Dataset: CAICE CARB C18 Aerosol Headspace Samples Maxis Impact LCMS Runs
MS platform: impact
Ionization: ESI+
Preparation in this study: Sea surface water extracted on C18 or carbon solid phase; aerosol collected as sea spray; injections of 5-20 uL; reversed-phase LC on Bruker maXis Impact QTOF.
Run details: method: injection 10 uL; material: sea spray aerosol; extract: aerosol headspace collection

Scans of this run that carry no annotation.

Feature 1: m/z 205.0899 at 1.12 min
[(51.971,8), (96.994,14), (118.049,7), (119.060,14), (121.979,9), (123.007,8), (131.063,21), (132.066,14), (135.067,8), (145.009,13), (145.077,100), (146.081,16), (159.042,9), (159.093,52), (160.100,8), (166.991,8), (167.014,9), (187.087,24)]

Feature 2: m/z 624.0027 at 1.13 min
[(274.935,1), (289.945,1), (290.937,1), (311.953,1), (331.953,1), (353.963,1), (393.976,3), (411.982,1), (413.979,2), (415.969,2), (455.988,3), (457.983,1), (475.994,3), (477.984,4), (540.004,13), (541.017,1), (558.018,6), (622.029,100)]

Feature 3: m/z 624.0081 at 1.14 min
[(125.993,2), (248.982,1), (267.944,2), (329.963,1), (331.952,2), (351.957,2), (393.975,3), (395.967,2), (413.980,3), (415.969,2), (455.984,2), (457.982,1), (475.994,3), (477.993,4), (540.005,14), (541.010,4), (558.015,5), (622.029,100)]

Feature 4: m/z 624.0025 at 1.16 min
[(248.984,1), (268.994,1), (287.949,1), (311.948,1), (331.956,1), (393.978,4), (413.979,3), (415.979,2), (455.990,3), (457.994,2), (475.995,3), (477.992,7), (540.006,14), (541.014,3), (558.030,4), (559.020,1), (621.691,2), (622.030,100)]

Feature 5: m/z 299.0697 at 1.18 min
[(113.060,10), (116.939,10), (123.015,21), (125.031,11), (141.027,16), (156.044,10), (156.967,8), (169.018,100), (169.085,18), (171.020,8), (171.063,11), (172.996,9), (173.046,9), (187.031,61), (188.034,11), (188.038,15), (203.054,8), (205.037,21)]

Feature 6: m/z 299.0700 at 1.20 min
[(102.017,12), (123.011,18), (125.026,15), (141.026,43), (141.111,28), (143.041,20), (157.084,11), (159.036,24), (168.054,11), (169.019,100), (169.087,20), (170.024,25), (170.089,11), (171.066,13), (187.030,69), (188.034,17), (205.041,50), (283.098,11)]

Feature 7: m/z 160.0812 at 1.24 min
[(97.989,9), (101.017,11), (101.063,9), (104.047,19), (113.056,9), (118.045,11), (119.061,31), (119.889,10), (121.065,9), (131.060,22), (132.066,100), (133.080,9), (137.032,10), (138.133,10), (138.997,10), (144.081,9), (145.076,18), (155.035,11)]

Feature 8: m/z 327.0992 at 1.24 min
[(100.991,12), (124.015,13), (133.002,13), (139.007,20), (139.990,13), (140.068,15), (141.108,12), (148.126,14), (157.010,13), (169.018,100), (175.063,14), (179.040,15), (181.025,14), (187.029,66), (203.052,18), (230.006,13), (230.036,16), (295.025,13)]

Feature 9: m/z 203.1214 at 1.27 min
[(92.049,10), (106.061,9), (109.024,9), (119.059,31), (120.067,11), (120.989,9), (131.058,13), (131.965,9), (133.076,100), (134.080,17), (139.017,13), (140.018,10), (141.048,9), (145.024,18), (146.092,10), (159.083,13), (163.039,21), (177.985,9)]

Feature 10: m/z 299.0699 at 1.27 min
[(98.070,32), (112.114,12), (141.116,100), (142.116,23), (144.042,12), (153.991,11), (154.931,12), (157.018,15), (158.078,14), (159.055,14), (169.016,11), (173.069,14), (181.081,11), (189.008,12), (192.001,12), (195.889,12), (205.033,12), (242.958,11)]

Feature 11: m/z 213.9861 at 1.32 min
[(65.031,14), (109.047,15), (111.955,13), (114.949,36), (132.070,13), (132.957,100), (133.990,14), (134.961,18), (139.011,21), (140.955,15), (142.955,24), (150.971,25), (152.974,14), (167.964,14), (171.969,13), (177.998,15), (180.012,15), (199.061,13)]

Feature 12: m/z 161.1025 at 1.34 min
[(98.978,21), (101.017,28), (104.049,19), (104.993,16), (113.980,18), (116.984,16), (117.036,20), (119.060,36), (125.025,17), (129.956,15), (131.060,66), (132.069,100), (133.076,22), (139.007,15), (145.079,55), (146.089,43), (149.064,19), (155.032,16)]

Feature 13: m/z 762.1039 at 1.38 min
[(61.927,3), (72.951,3), (88.042,3), (96.927,3), (112.084,16), (113.982,3), (137.997,4), (141.114,100), (142.118,15), (143.136,7), (193.074,3), (396.653,4), (452.496,3), (552.954,3), (587.000,3), (622.034,3), (623.044,5), (667.882,3)]

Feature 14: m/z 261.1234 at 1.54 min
[(98.975,100), (102.973,9), (109.049,8), (116.985,14), (129.034,11), (135.083,9), (138.144,8), (158.023,8), (159.002,19), (161.112,8), (162.991,8), (163.161,8), (172.993,8), (177.000,12), (198.161,9), (198.982,8), (200.987,9), (217.182,8)]

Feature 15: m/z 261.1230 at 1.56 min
[(48.006,8), (79.906,9), (98.975,100), (116.984,26), (128.996,14), (137.057,8), (147.092,13), (159.003,17), (161.077,9), (164.115,8), (182.962,11), (183.982,10), (200.128,8), (200.977,14), (242.905,8), (244.144,9), (252.826,8), (259.103,11)]

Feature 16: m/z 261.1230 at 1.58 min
[(98.974,100), (107.084,19), (119.068,18), (125.098,17), (126.996,20), (134.970,22), (138.172,17), (139.002,19), (156.971,20), (158.995,17), (176.016,17), (177.961,17), (180.974,19), (195.022,19), (200.027,20), (210.878,17), (222.261,18), (237.880,22)]

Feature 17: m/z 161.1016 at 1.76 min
[(98.974,6), (100.956,9), (103.055,6), (105.066,6), (107.061,6), (116.995,6), (118.052,7), (119.024,7), (119.061,10), (119.078,9), (125.060,11), (131.061,43), (132.067,100), (133.009,6), (133.074,8), (145.074,17), (146.083,14), (152.011,6)]

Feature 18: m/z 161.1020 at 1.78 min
[(53.974,3), (64.089,3), (73.033,3), (75.035,3), (97.062,3), (104.046,5), (105.039,4), (119.059,9), (120.062,5), (125.052,3), (131.003,3), (131.060,41), (132.026,3), (132.068,100), (133.070,13), (145.075,7), (146.083,3), (153.028,3)]

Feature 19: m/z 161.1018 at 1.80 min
[(62.066,3), (67.954,3), (88.123,3), (91.949,3), (104.048,7), (105.981,2), (119.060,14), (121.002,3), (124.991,3), (131.060,45), (132.069,100), (133.070,10), (134.067,3), (135.095,3), (137.029,3), (145.075,11), (146.080,6), (159.092,3)]

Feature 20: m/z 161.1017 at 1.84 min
[(92.049,7), (98.982,8), (104.048,7), (106.059,7), (119.019,6), (124.994,6), (131.060,53), (131.963,8), (132.068,100), (132.101,7), (133.072,7), (134.080,10), (135.048,8), (141.055,7), (145.076,34), (145.104,8), (146.082,20), (153.029,8)]

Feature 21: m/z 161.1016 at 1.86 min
[(47.977,9), (98.977,12), (106.997,7), (110.983,11), (116.993,8), (119.061,10), (131.061,48), (132.068,100), (133.000,8), (133.073,19), (137.043,9), (139.032,11), (139.074,10), (144.078,9), (145.077,27), (146.086,28), (148.104,11), (155.040,8)]

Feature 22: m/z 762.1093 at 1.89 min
[(47.069,3), (105.997,3), (112.086,14), (141.115,100), (142.117,10), (143.123,5), (162.998,3), (213.003,3), (295.053,3), (352.949,4), (394.968,3), (396.020,3), (455.000,3), (473.553,3), (477.442,3), (504.342,3), (548.876,3), (576.932,3)]

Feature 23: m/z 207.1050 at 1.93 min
[(72.083,9), (81.956,12), (96.941,11), (119.060,100), (120.059,30), (130.033,11), (130.975,13), (131.885,13), (132.958,9), (139.011,10), (145.003,18), (150.971,12), (151.018,12), (163.022,19), (169.012,9), (170.985,10), (191.068,10), (205.025,11)]

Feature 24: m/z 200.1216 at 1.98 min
[(54.996,13), (98.973,100), (110.962,14), (112.986,11), (119.056,11), (122.078,12), (123.040,11), (133.079,11), (134.960,12), (136.065,12), (139.009,11), (140.963,11), (141.022,12), (143.101,11), (156.964,15), (171.097,11), (181.011,11), (183.083,14)]

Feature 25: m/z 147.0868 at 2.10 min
[(70.924,2), (71.043,2), (74.008,2), (80.872,2), (92.055,2), (104.044,4), (109.859,2), (111.029,2), (118.049,2), (119.035,2), (119.062,10), (120.066,3), (131.060,65), (131.148,2), (132.069,100), (133.072,10), (134.072,4), (145.078,3)]

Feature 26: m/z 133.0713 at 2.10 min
[(92.048,28), (93.057,7), (106.065,9), (118.049,5), (119.065,4), (126.956,6), (131.060,11), (133.075,100)]

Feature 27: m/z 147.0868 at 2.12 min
[(72.963,1), (86.889,1), (87.984,1), (92.046,2), (99.950,1), (104.047,5), (104.126,1), (119.060,15), (120.076,1), (129.903,1), (131.061,43), (132.069,100), (133.073,9), (145.076,2)]

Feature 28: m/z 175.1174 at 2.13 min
[(98.857,5), (98.976,5), (107.116,3), (116.989,4), (119.061,8), (131.060,35), (132.068,100), (133.073,18), (135.000,4), (145.078,18), (146.083,5), (146.114,4), (147.108,5), (149.027,3), (158.005,3), (160.090,4), (167.001,4), (173.121,4)]

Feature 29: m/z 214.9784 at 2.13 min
[(90.902,18), (98.977,16), (101.948,16), (114.949,41), (123.080,19), (129.960,16), (131.952,14), (132.959,100), (133.965,15), (137.127,12), (139.071,13), (142.954,30), (148.065,15), (149.963,16), (173.003,14), (173.966,19), (173.987,14), (175.128,12)]

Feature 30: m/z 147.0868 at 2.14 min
[(76.024,2), (79.870,2), (88.061,2), (91.964,2), (92.049,3), (104.049,4), (114.056,2), (116.091,1), (119.061,13), (119.932,2), (131.061,58), (132.020,2), (132.068,100), (133.071,11)]

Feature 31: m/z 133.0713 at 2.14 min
[(47.016,39), (47.974,34), (58.086,29), (91.040,35), (92.047,100), (92.069,50), (93.064,38), (103.025,35), (104.051,46), (116.881,18), (118.050,30), (118.066,29), (131.065,96)]

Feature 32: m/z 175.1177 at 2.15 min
[(91.055,3), (92.048,3), (93.053,3), (97.064,3), (98.977,7), (104.047,5), (105.055,3), (113.946,4), (119.063,7), (124.993,3), (131.060,29), (132.068,100), (133.073,12), (145.076,14), (146.087,7), (147.091,4), (157.075,3), (171.031,4)]

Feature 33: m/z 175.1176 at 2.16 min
[(96.937,3), (98.975,9), (104.044,4), (118.054,3), (119.061,9), (119.089,3), (126.868,4), (129.025,3), (131.063,24), (132.068,100), (132.966,3), (133.071,10), (145.077,20), (146.083,5), (157.094,3), (158.103,3), (159.107,3), (161.047,3)]

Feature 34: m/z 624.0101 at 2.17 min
[(125.994,2), (248.981,1), (291.941,1), (311.948,1), (331.962,2), (351.958,2), (353.962,1), (393.969,4), (413.977,3), (415.973,3), (455.989,4), (457.989,2), (475.995,6), (477.994,7), (540.006,18), (541.008,3), (558.017,6), (622.029,100)]

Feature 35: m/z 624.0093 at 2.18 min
[(229.922,1), (248.919,1), (290.928,2), (310.947,1), (331.956,4), (333.950,2), (351.961,2), (393.972,4), (413.979,3), (415.972,2), (455.986,3), (457.986,1), (475.993,4), (477.991,6), (540.005,14), (541.008,2), (558.017,7), (622.028,100)]

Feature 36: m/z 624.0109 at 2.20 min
[(247.933,2), (269.941,1), (331.958,3), (333.947,2), (393.970,3), (395.960,1), (413.980,2), (415.973,3), (416.968,1), (455.988,5), (457.979,2), (476.001,5), (476.985,1), (477.989,7), (540.003,19), (541.010,3), (558.017,5), (622.029,100)]

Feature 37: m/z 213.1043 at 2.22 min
[(90.953,9), (91.054,10), (108.061,9), (111.088,9), (114.946,25), (119.054,9), (123.081,23), (131.950,27), (132.958,100), (133.964,12), (135.080,22), (140.956,9), (142.955,74), (149.100,16), (149.962,11), (150.973,16), (153.085,13), (191.971,9)]

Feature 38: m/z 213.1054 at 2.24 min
[(91.054,19), (93.072,10), (100.944,13), (111.080,14), (114.950,17), (115.061,12), (115.961,10), (116.063,13), (116.922,30), (123.077,34), (130.961,13), (132.958,100), (135.083,33), (142.955,55), (149.098,11), (150.971,25), (152.086,16), (167.119,11)]

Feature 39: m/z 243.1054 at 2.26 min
[(98.974,22), (115.973,9), (118.943,12), (119.060,100), (120.061,14), (122.034,8), (122.945,10), (123.047,9), (124.989,22), (125.059,15), (125.103,9), (133.999,9), (141.024,16), (172.980,9), (173.016,9), (176.140,9), (186.000,9), (212.130,9)]

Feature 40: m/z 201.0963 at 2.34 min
[(91.048,14), (98.975,88), (102.089,13), (103.954,13), (116.982,14), (119.060,100), (121.063,17), (122.950,13), (123.081,34), (131.062,48), (132.065,22), (145.076,28), (157.976,21), (158.083,20), (159.093,100), (160.102,25), (168.071,19), (182.084,14)]

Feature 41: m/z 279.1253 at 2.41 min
[(98.975,25), (109.030,13), (118.989,15), (131.065,14), (135.088,15), (147.093,100), (148.097,28), (149.026,13), (156.016,13), (163.064,13), (177.010,14), (181.895,14), (189.053,14), (189.112,24), (197.009,15), (237.037,13), (241.006,15), (258.962,16)]

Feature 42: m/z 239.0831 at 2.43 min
[(98.974,100), (113.905,13), (123.047,15), (136.920,15), (138.961,13), (139.057,16), (140.001,13), (145.039,18), (157.089,18), (165.117,14), (177.089,14), (177.107,14), (178.123,30), (183.091,16), (210.892,15), (215.117,16), (218.932,17), (219.117,14)]

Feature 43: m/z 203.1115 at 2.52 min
[(106.065,8), (119.059,100), (120.060,10), (128.978,8), (129.057,10), (131.059,19), (131.087,11), (132.069,13), (133.073,9), (142.863,10), (145.008,13), (156.068,14), (157.017,9), (157.077,40), (160.994,9), (170.089,8), (173.105,15), (187.132,9)]

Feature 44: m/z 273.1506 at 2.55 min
[(87.958,16), (111.080,28), (113.056,17), (123.081,16), (131.060,28), (132.957,56), (133.076,100), (134.076,21), (142.954,22), (150.975,29), (161.110,21), (170.933,17), (171.978,17), (173.958,37), (175.134,16), (184.096,24), (203.121,21), (255.156,37)]

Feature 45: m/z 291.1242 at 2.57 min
[(92.930,1), (119.060,3), (132.139,1), (145.077,24), (146.083,9), (147.089,3), (173.110,1), (185.114,2), (186.106,1), (188.137,1), (203.042,1), (203.120,100), (204.122,13), (205.128,1), (213.105,2), (227.942,1), (231.112,7), (249.126,3)]

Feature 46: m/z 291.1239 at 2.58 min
[(119.058,5), (130.971,4), (132.961,3), (139.003,3), (145.077,40), (146.081,13), (170.090,3), (173.963,5), (178.920,3), (185.112,3), (191.978,4), (203.119,100), (204.123,10), (205.123,5), (213.109,3), (231.118,5), (249.121,3), (273.158,3)]

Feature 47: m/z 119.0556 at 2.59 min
[(65.505,91), (65.767,62), (74.839,61), (90.358,79), (92.048,100)]

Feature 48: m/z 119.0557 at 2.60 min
[(49.055,100), (58.923,80), (69.054,49), (92.053,71), (98.970,65), (102.032,86)]

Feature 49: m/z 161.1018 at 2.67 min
[(75.042,13), (76.987,10), (102.997,9), (119.057,20), (121.041,11), (123.077,12), (131.039,10), (131.062,38), (132.067,100), (133.000,12), (133.041,10), (133.074,37), (137.025,11), (140.058,12), (145.075,38), (146.080,20), (156.066,11), (157.012,9)]

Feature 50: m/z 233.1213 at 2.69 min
[(46.053,11), (104.049,12), (105.106,11), (131.063,34), (132.069,50), (132.958,18), (133.075,11), (145.077,21), (146.083,13), (150.981,11), (158.087,18), (172.096,18), (173.053,11), (173.112,15), (187.124,100), (188.136,16), (215.119,80), (216.119,20)]

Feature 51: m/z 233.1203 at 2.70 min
[(119.068,11), (131.061,31), (132.068,95), (132.956,10), (133.073,21), (145.078,15), (158.083,9), (159.090,8), (171.095,9), (173.108,11), (174.108,11), (175.097,9), (179.041,9), (187.085,10), (187.125,100), (188.126,25), (215.119,66), (216.118,23)]

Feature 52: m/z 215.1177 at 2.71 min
[(82.100,10), (90.022,10), (98.980,10), (100.875,11), (114.947,32), (123.075,10), (130.969,16), (131.949,37), (132.959,100), (139.071,10), (141.999,10), (142.956,30), (149.958,10), (150.968,15), (173.984,12), (187.137,12), (199.120,12), (213.141,14)]

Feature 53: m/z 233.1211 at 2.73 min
[(91.025,16), (109.145,14), (109.969,13), (114.950,15), (119.060,53), (129.057,13), (131.063,32), (132.069,59), (132.956,49), (133.075,26), (137.097,15), (141.056,22), (145.077,22), (165.107,15), (173.109,24), (187.125,100), (188.127,16), (215.118,78)]

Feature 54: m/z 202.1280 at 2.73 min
[(49.997,2), (77.983,2), (98.973,3), (116.989,2), (129.045,5), (143.061,9), (144.068,12), (145.076,4), (146.951,2), (155.064,3), (157.076,21), (158.082,3), (163.028,3), (169.077,57), (170.084,35), (171.089,6), (185.109,100), (186.111,14)]

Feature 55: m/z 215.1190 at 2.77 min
[(108.991,11), (114.948,18), (116.066,11), (116.934,19), (119.061,11), (130.968,14), (131.954,15), (132.958,100), (133.963,17), (134.955,17), (138.032,13), (142.954,41), (150.969,45), (158.941,17), (167.964,11), (173.960,14), (177.094,10), (191.968,19)]

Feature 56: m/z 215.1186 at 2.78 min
[(96.105,13), (98.974,22), (114.948,17), (117.933,14), (131.954,13), (132.958,100), (133.077,13), (142.954,81), (145.015,12), (149.963,30), (150.972,22), (155.976,19), (158.947,12), (180.039,12), (181.014,15), (191.968,17), (195.061,12), (202.018,12)]

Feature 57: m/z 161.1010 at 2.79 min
[(61.083,16), (92.050,12), (93.051,13), (98.963,15), (103.011,19), (107.106,18), (115.018,13), (115.052,16), (118.060,16), (120.067,12), (124.101,13), (124.987,18), (131.058,48), (132.068,100), (133.071,13), (141.852,15), (145.077,30), (159.098,13)]

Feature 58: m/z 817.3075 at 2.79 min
[(158.916,48), (301.091,50), (435.116,48), (500.181,72), (524.848,57), (524.921,51), (541.206,100), (542.219,47), (543.039,58), (559.214,80), (559.300,50), (560.222,61), (568.982,57), (644.038,48), (694.250,57), (798.384,49), (799.288,57), (799.323,63)]

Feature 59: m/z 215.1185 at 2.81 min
[(107.084,9), (114.947,30), (116.926,9), (132.958,100), (133.087,9), (133.962,15), (137.094,9), (139.075,30), (140.073,9), (142.952,65), (149.963,11), (150.972,25), (153.937,9), (155.957,8), (157.071,9), (161.095,9), (163.072,9), (191.979,15)]

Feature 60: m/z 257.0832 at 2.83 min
[(98.974,25), (111.050,11), (114.946,18), (118.932,11), (119.060,100), (132.957,40), (133.074,16), (139.040,60), (142.956,23), (145.078,15), (145.969,13), (146.082,12), (158.935,16), (169.015,13), (173.964,18), (191.971,15), (193.049,11), (213.126,11)]

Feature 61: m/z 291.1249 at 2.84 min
[(111.117,6), (119.060,4), (145.076,35), (146.082,15), (147.085,2), (169.071,2), (185.109,5), (193.104,2), (198.077,2), (199.084,2), (203.120,100), (204.122,20), (205.128,2), (213.099,4), (231.112,5), (232.118,2), (249.124,3), (250.133,2)]

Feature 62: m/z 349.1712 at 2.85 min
[(45.919,57), (123.077,62), (124.081,60), (125.067,64), (131.055,69), (141.117,88), (142.975,58), (147.091,100), (159.006,64), (169.027,78), (169.089,66), (172.990,82), (181.049,58), (198.988,60), (214.080,73), (224.035,62), (255.092,58), (287.167,73)]

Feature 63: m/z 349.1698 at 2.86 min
[(112.117,79), (119.055,77), (131.057,69), (133.077,73), (142.032,77), (148.099,77), (169.014,68), (176.930,77), (178.997,69), (200.090,74), (214.940,84), (218.112,78), (227.064,100), (229.039,78), (263.039,74), (268.899,68), (302.167,79), (347.131,74)]

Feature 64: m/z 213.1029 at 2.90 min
[(105.077,20), (114.946,64), (127.000,18), (131.948,29), (132.961,100), (140.964,18), (142.955,89), (143.058,25), (144.073,26), (149.962,29), (150.970,51), (157.078,29), (169.079,29), (173.126,18), (173.958,23), (184.096,18), (191.978,24), (199.124,48)]

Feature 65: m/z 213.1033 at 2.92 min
[(93.037,14), (100.942,13), (105.071,18), (111.094,15), (114.947,47), (116.925,26), (130.971,22), (131.955,20), (132.958,100), (142.954,62), (143.954,16), (149.961,22), (150.970,43), (161.072,13), (168.973,24), (173.957,33), (191.980,19), (211.101,17)]

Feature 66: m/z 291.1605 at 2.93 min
[(98.974,13), (100.110,12), (116.967,9), (119.062,10), (146.085,10), (149.965,8), (150.114,7), (186.144,8), (187.119,9), (198.077,7), (203.116,11), (205.047,9), (218.994,7), (227.160,8), (245.166,100), (246.167,23), (247.169,8), (251.087,8)]

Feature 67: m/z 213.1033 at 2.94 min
[(114.947,32), (115.059,18), (130.964,10), (131.954,17), (132.958,100), (133.957,13), (136.000,10), (139.005,14), (142.956,33), (149.963,12), (150.973,56), (153.937,11), (155.974,13), (168.064,12), (170.052,10), (171.039,12), (171.060,10), (195.048,11)]

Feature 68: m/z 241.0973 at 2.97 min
[(73.952,10), (77.950,10), (98.974,39), (116.987,10), (123.076,26), (126.063,14), (131.082,11), (134.043,11), (135.083,100), (136.100,9), (145.099,10), (149.095,14), (153.006,10), (159.094,10), (177.093,11), (183.031,13), (195.100,24), (223.090,26)]

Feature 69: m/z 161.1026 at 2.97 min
[(94.013,14), (95.084,11), (97.070,17), (101.954,14), (104.043,13), (112.988,14), (116.984,12), (119.059,33), (121.946,13), (125.062,12), (131.059,40), (132.068,100), (133.074,19), (143.003,11), (143.063,12), (145.042,13), (145.080,18), (146.081,20)]

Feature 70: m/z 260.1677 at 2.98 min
[(98.974,14), (119.061,6), (131.061,9), (132.069,24), (133.075,6), (145.076,12), (146.083,5), (158.995,3), (172.104,3), (173.108,3), (187.126,3), (201.138,4), (215.156,45), (216.159,9), (242.167,3), (243.151,100), (244.153,17), (245.157,4)]

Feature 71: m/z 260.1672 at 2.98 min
[(98.975,10), (123.077,4), (131.061,19), (132.069,39), (133.073,9), (145.077,17), (146.081,4), (157.072,4), (159.091,4), (171.093,3), (172.102,4), (173.107,3), (187.118,3), (215.156,46), (216.159,6), (243.151,100), (244.153,16), (245.163,3)]

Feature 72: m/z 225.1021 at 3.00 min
[(104.047,10), (109.064,16), (111.045,28), (122.054,9), (123.902,11), (134.089,9), (135.081,100), (136.082,22), (139.074,18), (145.046,9), (149.025,10), (155.967,11), (163.011,9), (163.077,11), (177.039,9), (181.085,49), (182.093,23), (193.093,10)]

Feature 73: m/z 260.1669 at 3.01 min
[(98.976,71), (116.985,17), (119.060,18), (131.059,27), (132.067,51), (139.006,11), (145.077,13), (147.082,16), (159.002,18), (159.094,20), (160.056,12), (172.100,12), (173.118,12), (201.049,12), (215.157,52), (243.152,100), (244.157,15), (250.879,11)]

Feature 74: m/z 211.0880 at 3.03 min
[(95.076,61), (117.057,58), (131.944,58), (137.062,54), (139.078,73), (139.102,63), (140.041,62), (142.950,64), (143.034,61), (152.097,55), (153.032,54), (158.095,55), (162.032,60), (165.025,100), (168.068,57), (184.093,84), (194.072,58), (196.069,62)]
